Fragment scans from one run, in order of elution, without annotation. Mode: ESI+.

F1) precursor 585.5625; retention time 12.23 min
48.962, 25; 107.967, 28; 175.956, 24; 178.982, 26; 216.920, 21; 226.949, 100; 242.919, 15; 243.939, 30; 244.951, 29; 283.260, 21; 284.269, 22; 284.299, 17; 291.162, 16; 311.291, 36; 312.331, 24; 313.301, 23; 397.223, 20; 431.926, 22; 496.337, 29; 500.133, 24; 506.863, 25; 520.494, 19; 521.334, 15; 524.532, 19; 548.319, 14; 583.292, 21; 583.538, 36; 585.554, 58

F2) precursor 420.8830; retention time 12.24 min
90.976, 31; 146.976, 23; 158.960, 100; 195.092, 20; 207.063, 38; 216.925, 54; 218.914, 31; 226.948, 36; 227.127, 34; 243.068, 33; 288.156, 34; 291.158, 30; 317.197, 21; 321.144, 33; 324.224, 4; 349.161, 25; 351.163, 10; 351.208, 26; 352.914, 24; 353.179, 14; 367.900, 30; 377.101, 36; 418.230, 41; 418.384, 23; 419.198, 59; 419.272, 59

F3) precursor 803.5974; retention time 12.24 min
146.979, 19; 165.088, 17; 184.075, 54; 212.233, 19; 216.929, 20; 218.020, 19; 226.949, 100; 227.961, 21; 228.228, 21; 228.958, 19; 352.895, 18; 362.923, 30; 430.912, 68; 458.358, 23; 491.153, 22; 498.895, 26; 566.879, 29; 631.582, 20; 640.581, 17; 643.610, 17; 660.845, 18; 667.515, 29; 732.481, 22; 734.521, 29; 744.501, 22; 747.479, 20; 800.632, 23; 800.714, 30

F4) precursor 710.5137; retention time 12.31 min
151.117, 45; 158.959, 42; 184.111, 35; 226.951, 45; 294.945, 50; 309.000, 42; 313.774, 40; 333.240, 51; 350.247, 45; 361.284, 47; 362.914, 39; 371.890, 40; 386.248, 36; 420.894, 37; 430.910, 42; 441.151, 41; 507.133, 41; 511.180, 54; 606.259, 39; 667.462, 40; 669.622, 40; 692.450, 51; 706.590, 41; 707.478, 57; 707.565, 39; 708.548, 38; 708.960, 37; 710.512, 100

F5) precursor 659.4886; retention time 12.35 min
158.976, 9; 184.127, 11; 193.083, 10; 226.951, 22; 227.235, 10; 230.925, 10; 251.008, 11; 256.266, 9; 270.968, 9; 291.202, 11; 294.944, 11; 302.213, 9; 311.319, 13; 332.194, 9; 420.893, 10; 485.084, 10; 591.495, 100; 591.631, 13; 592.504, 36; 593.497, 11; 628.426, 13; 655.621, 14; 656.551, 10; 657.311, 9; 657.352, 11; 657.398, 12; 657.500, 9; 657.598, 18

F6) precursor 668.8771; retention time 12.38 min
149.092, 23; 157.845, 33; 158.964, 30; 164.009, 23; 226.952, 59; 242.944, 25; 263.122, 24; 283.268, 35; 310.246, 24; 361.182, 28; 362.915, 54; 362.954, 29; 362.999, 40; 395.105, 23; 399.188, 28; 401.927, 28; 430.912, 76; 430.992, 40; 465.229, 25; 504.837, 32; 566.883, 58; 625.718, 34; 639.359, 33; 663.148, 26; 665.587, 38; 666.453, 24; 666.506, 28; 666.646, 100

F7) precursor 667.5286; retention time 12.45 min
119.096, 50; 158.964, 39; 205.156, 48; 224.923, 45; 226.952, 61; 227.955, 41; 242.931, 33; 264.129, 34; 267.118, 49; 298.284, 39; 311.337, 82; 312.302, 44; 325.048, 50; 338.340, 46; 339.349, 40; 354.893, 41; 362.930, 33; 382.395, 37; 383.259, 35; 430.913, 32; 500.911, 44; 518.273, 39; 625.555, 43; 639.409, 39; 649.623, 36; 664.546, 32; 664.585, 43; 667.536, 100

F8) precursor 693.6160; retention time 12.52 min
115.080, 20; 142.051, 27; 216.922, 31; 218.923, 22; 219.214, 20; 226.949, 100; 226.975, 23; 230.934, 22; 267.118, 22; 270.977, 75; 284.907, 23; 311.270, 34; 311.298, 20; 333.174, 32; 379.335, 44; 382.294, 20; 388.248, 28; 412.191, 22; 420.867, 20; 431.207, 20; 538.591, 41; 539.330, 27; 549.241, 20; 570.864, 45; 627.501, 27; 691.437, 36; 691.558, 22; 693.613, 46

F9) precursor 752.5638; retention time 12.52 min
121.099, 27; 129.075, 23; 133.099, 25; 146.981, 23; 153.052, 23; 184.075, 39; 209.079, 28; 227.958, 27; 252.178, 24; 253.070, 100; 271.077, 63; 294.941, 23; 305.132, 24; 360.914, 24; 361.271, 94; 375.305, 25; 378.272, 23; 385.232, 24; 385.283, 24; 397.278, 23; 494.473, 27; 502.894, 25; 617.509, 31; 643.534, 27; 682.660, 28; 685.714, 25; 709.365, 25; 748.593, 31

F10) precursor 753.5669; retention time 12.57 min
119.087, 39; 133.096, 33; 158.962, 76; 184.074, 81; 192.144, 30; 214.251, 28; 226.952, 59; 227.147, 35; 243.207, 29; 253.067, 75; 257.263, 31; 271.089, 39; 291.124, 31; 349.279, 30; 361.274, 100; 362.279, 33; 362.930, 30; 367.182, 31; 392.294, 43; 415.244, 34; 430.937, 30; 444.222, 31; 566.876, 29; 594.381, 34; 611.532, 29; 717.979, 30; 751.462, 29; 751.612, 31

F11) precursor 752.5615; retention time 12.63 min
132.991, 28; 158.972, 37; 181.053, 27; 184.071, 47; 184.101, 27; 226.951, 100; 253.063, 24; 274.301, 41; 282.288, 32; 293.276, 35; 313.309, 29; 345.200, 27; 359.253, 34; 361.272, 42; 375.291, 65; 376.294, 27; 378.272, 39; 386.201, 26; 392.290, 45; 430.922, 32; 445.423, 26; 448.408, 29; 488.859, 25; 524.819, 32; 546.444, 25; 567.425, 24; 669.664, 27; 686.449, 32

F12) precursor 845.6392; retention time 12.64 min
109.109, 48; 135.003, 39; 158.961, 39; 161.141, 47; 189.165, 50; 192.225, 45; 209.127, 41; 216.918, 43; 223.152, 45; 226.951, 100; 362.923, 60; 369.262, 42; 387.993, 48; 430.910, 57; 431.921, 39; 437.170, 49; 447.901, 50; 459.443, 44; 498.902, 69; 500.370, 71; 532.525, 41; 590.510, 43; 639.540, 56; 651.867, 46; 719.720, 42; 809.017, 43; 845.640, 48; 845.648, 80

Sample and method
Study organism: Bryozoan and Tunicates
Instrument: maXis
Study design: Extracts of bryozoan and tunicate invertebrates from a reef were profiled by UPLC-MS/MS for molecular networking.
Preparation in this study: Invertebrate extracts analysed by UPLC-MS/MS on a maXis instrument.
Material: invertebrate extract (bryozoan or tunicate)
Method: UPLC-MS/MS, maXis
Title: Moorea Reef Invertebrate Interactions UPLC MS/MS
Keywords: SILAC, Yeast
Repository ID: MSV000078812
